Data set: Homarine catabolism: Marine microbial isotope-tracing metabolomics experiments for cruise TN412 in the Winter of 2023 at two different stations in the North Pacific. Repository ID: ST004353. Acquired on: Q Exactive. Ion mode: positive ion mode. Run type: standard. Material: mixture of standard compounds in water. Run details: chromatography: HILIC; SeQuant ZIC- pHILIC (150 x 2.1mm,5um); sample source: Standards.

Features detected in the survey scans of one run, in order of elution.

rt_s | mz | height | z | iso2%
292 | 152.082 | 8.3e4 | - | -
292 | 127.087 | 7.1e4 | - | -
292 | 195.123 | 7.0e4 | - | -
292 | 100.051 | 6.4e4 | - | -
292 | 108.056 | 6.2e4 | - | -
292 | 100.040 | 5.4e4 | - | -
292 | 233.113 | 5.1e4 | - | -
292 | 139.018 | 4.5e4 | - | -
292 | 157.097 | 3.6e4 | - | -
292 | 96.056 | 3.4e4 | - | -
292 | 340.268 | 3.4e4 | - | -
292 | 88.051 | 2.7e4 | - | -
292 | 60.057 | 2.6e4 | - | -
293 | 77.039 | 4.0e4 | - | -
293 | 135.102 | 3.5e4 | - | -
293 | 415.211 | 2.7e4 | - | -
294 | 129.066 | 7.7e4 | - | -
295 | 112.421 | 4.7e4 | - | -
295 | 300.932 | 3.5e4 | - | -
295 | 260.940 | 3.4e4 | - | -
295 | 125.090 | 2.9e4 | - | -
295 | 239.953 | 2.8e4 | - | -
296 | 130.050 | 1.0e5 | - | -
296 | 112.201 | 3.4e4 | - | -
296 | 230.140 | 3.3e4 | - | -
297 | 112.175 | 6.2e4 | - | -
297 | 326.953 | 4.3e4 | - | -
297 | 82.066 | 3.9e4 | - | -
297 | 171.138 | 3.8e4 | - | -
297 | 109.102 | 3.5e4 | - | -
298 | 365.207 | 4.3e4 | - | -
298 | 195.088 | 3.9e4 | - | -
298 | 151.075 | 3.8e4 | - | -
298 | 163.075 | 3.5e4 | - | -
298 | 68.050 | 7.1e4 | - | -
299 | 101.071 | 2.2e5 | - | -
299 | 140.082 | 1.7e5 | - | -
299 | 87.056 | 1.2e5 | - | -
299 | 117.066 | 1.1e5 | - | -
299 | 136.087 | 5.7e4 | - | -
299 | 111.067 | 5.0e4 | - | -
299 | 144.077 | 4.8e4 | - | -
299 | 228.123 | 4.6e4 | - | -
299 | 84.045 | 3.0e4 | - | -
299 | 102.055 | 2.6e4 | - | -
301 | 139.050 | 3.3e4 | - | -
301 | 196.002 | 3.3e4 | - | -
302 | 269.248 | 3.6e4 | - | -
303 | 645.205 | 1.0e5 | - | -
303 | 550.932 | 5.6e4 | - | -
303 | 234.185 | 5.6e4 | - | -
303 | 506.236 | 4.8e4 | - | -
303 | 116.071 | 4.3e4 | - | -
303 | 257.152 | 3.5e4 | - | -
303 | 630.034 | 3.2e4 | - | -
304 | 292.014 | 1.4e5 | - | -
304 | 418.947 | 1.1e5 | - | -
304 | 119.036 | 1.0e5 | - | -
304 | 137.059 | 7.5e4 | - | -
304 | 271.112 | 4.7e4 | - | -
304 | 168.069 | 3.9e4 | - | -
304 | 897.990 | 3.4e4 | - | -
304 | 158.081 | 3.3e4 | - | -
305 | 264.979 | 7.4e4 | - | -
305 | 267.121 | 4.9e4 | - | -
305 | 358.234 | 4.1e4 | - | -
305 | 233.112 | 3.9e4 | - | -
305 | 372.078 | 3.3e4 | - | -
305 | 340.268 | 3.0e4 | - | -
306 | 329.280 | 4.9e4 | - | -
306 | 140.107 | 4.9e4 | - | -
306 | 98.985 | 4.8e4 | - | -
306 | 362.093 | 4.3e4 | - | -
306 | 130.086 | 3.6e4 | - | -
306 | 186.222 | 3.3e4 | - | -
307 | 336.326 | 7.4e4 | - | -
307 | 112.062 | 6.6e4 | - | -
307 | 519.088 | 5.7e4 | - | -
307 | 177.055 | 5.5e4 | - | -
307 | 785.181 | 4.6e4 | - | -
308 | 213.094 | 3.8e4 | - | -
308 | 288.957 | 3.4e4 | - | -
308 | 142.123 | 3.4e4 | - | -
308 | 139.123 | 2.7e4 | - | -
309 | 137.065 | 2.3e5 | - | -
309 | 112.050 | 6.0e4 | - | -
309 | 96.045 | 3.6e4 | - | -
309 | 285.201 | 3.5e4 | - | -
310 | 137.082 | 5.7e4 | - | -
310 | 97.040 | 3.2e4 | - | -
311 | 498.049 | 6.2e4 | - | -
312 | 194.968 | 1.2e5 | - | -
312 | 366.063 | 9.5e4 | - | -
312 | 112.421 | 5.0e4 | - | -
312 | 474.201 | 3.5e4 | - | -
312 | 308.015 | 3.4e4 | - | -
313 | 82.014 | 3.5e4 | - | -
313 | 260.940 | 3.1e4 | - | -
314 | 212.074 | 7.2e4 | - | -
314 | 135.102 | 3.4e4 | - | -
314 | 89.108 | 2.9e4 | - | -
314 | 93.045 | 2.5e4 | - | -
315 | 290.086 | 1.7e5 | - | -
315 | 70.066 | 6.7e4 | - | -
315 | 219.048 | 3.2e4 | - | -
316 | 159.030 | 4.1e4 | - | -
317 | 82.066 | 3.9e4 | - | -
317 | 150.027 | 3.4e4 | - | -
317 | 96.056 | 2.6e4 | - | -
318 | 234.918 | 5.0e4 | - | -
318 | 168.946 | 4.2e4 | - | -
318 | 279.159 | 4.2e4 | - | -
318 | 112.025 | 3.8e4 | - | -
318 | 384.403 | 3.5e4 | - | -
318 | 95.019 | 3.0e4 | - | -
318 | 160.023 | 2.9e4 | - | -
318 | 164.136 | 3.4e4 | - | -
318 | 198.011 | 3.0e4 | - | -
319 | 251.985 | 8.1e4 | - | -
319 | 110.097 | 8.0e4 | - | -
319 | 114.055 | 5.3e4 | - | -
319 | 256.059 | 2.7e4 | - | -
319 | 100.040 | 2.7e4 | - | -
320 | 294.952 | 2.0e5 | - | -
320 | 176.030 | 1.3e5 | - | -
320 | 262.144 | 3.0e4 | - | -
321 | 106.066 | 3.1e4 | - | -
321 | 154.086 | 2.6e4 | - | -
321 | 172.097 | 2.6e4 | - | -
322 | 158.081 | 2.9e4 | - | -
322 | 257.150 | 2.8e4 | - | -
322 | 282.279 | 2.7e4 | - | -
323 | 133.069 | 6.3e4 | - | -
323 | 108.081 | 3.1e4 | - | -
323 | 215.088 | 3.0e4 | - | -
323 | 112.050 | 2.9e4 | - | -
323 | 65.027 | 2.7e4 | - | -
324 | 354.099 | 3.1e4 | - | -
325 | 176.092 | 1.2e5 | - | -
325 | 125.090 | 4.0e4 | - | -
326 | 383.971 | 5.7e4 | - | -
326 | 213.910 | 3.4e4 | - | -
326 | 89.060 | 3.1e4 | - | -
326 | 401.248 | 2.5e4 | - | -
326 | 244.263 | 2.5e4 | - | -
327 | 335.978 | 4.5e4 | - | -
327 | 171.138 | 3.6e4 | - | -
327 | 424.263 | 2.9e4 | - | -
329 | 96.081 | 7.2e4 | - | -
329 | 242.223 | 2.6e4 | - | -
330 | 313.996 | 5.2e4 | - | -
330 | 152.047 | 3.9e4 | - | -
330 | 329.280 | 3.2e4 | - | -
330 | 84.081 | 3.0e4 | - | -
331 | 104.037 | 2.9e4 | - | -
331 | 318.028 | 2.8e4 | - | -
331 | 139.098 | 2.5e4 | - | -
332 | 355.934 | 3.7e4 | - | -
332 | 141.114 | 2.5e4 | - | -
333 | 355.368 | 3.3e4 | - | -
333 | 87.092 | 2.8e4 | - | -
333 | 208.127 | 2.5e4 | - | -
334 | 107.967 | 6.0e4 | - | -
334 | 109.102 | 3.7e4 | - | -
335 | 96.081 | 6.2e4 | - | -
335 | 227.212 | 4.1e4 | - | -
335 | 102.128 | 3.0e4 | - | -
335 | 360.324 | 2.5e4 | - | -
337 | 114.128 | 3.3e4 | - | -
338 | 316.188 | 6.4e4 | - | -
338 | 319.055 | 3.2e4 | - | -
338 | 424.263 | 2.6e4 | - | -
339 | 163.075 | 3.9e4 | - | -
339 | 125.038 | 3.1e4 | - | -
339 | 141.051 | 2.8e4 | - | -
340 | 112.050 | 4.6e4 | - | -
340 | 93.045 | 2.9e4 | - | -
340 | 140.082 | 1.9e5 | - | -
340 | 97.076 | 1.7e5 | - | -
340 | 137.082 | 1.5e5 | - | -
340 | 128.082 | 1.3e5 | - | -
340 | 102.067 | 1.3e5 | - | -
340 | 113.071 | 1.2e5 | - | -
340 | 89.072 | 9.7e4 | - | -
340 | 117.066 | 8.7e4 | - | -
340 | 151.097 | 8.7e4 | - | -
340 | 114.066 | 8.2e4 | - | -
340 | 156.077 | 7.2e4 | - | -
340 | 112.175 | 6.2e4 | - | -
340 | 144.077 | 5.9e4 | - | -
340 | 138.066 | 5.7e4 | - | -
340 | 115.087 | 5.7e4 | - | -
340 | 164.093 | 5.3e4 | - | -
340 | 100.051 | 4.3e4 | - | -
340 | 153.077 | 4.1e4 | - | -
340 | 149.082 | 3.4e4 | - | -
340 | 100.040 | 3.4e4 | - | -
340 | 138.103 | 3.3e4 | - | -
340 | 154.086 | 2.6e4 | - | -
340 | 139.123 | 2.4e4 | - | -
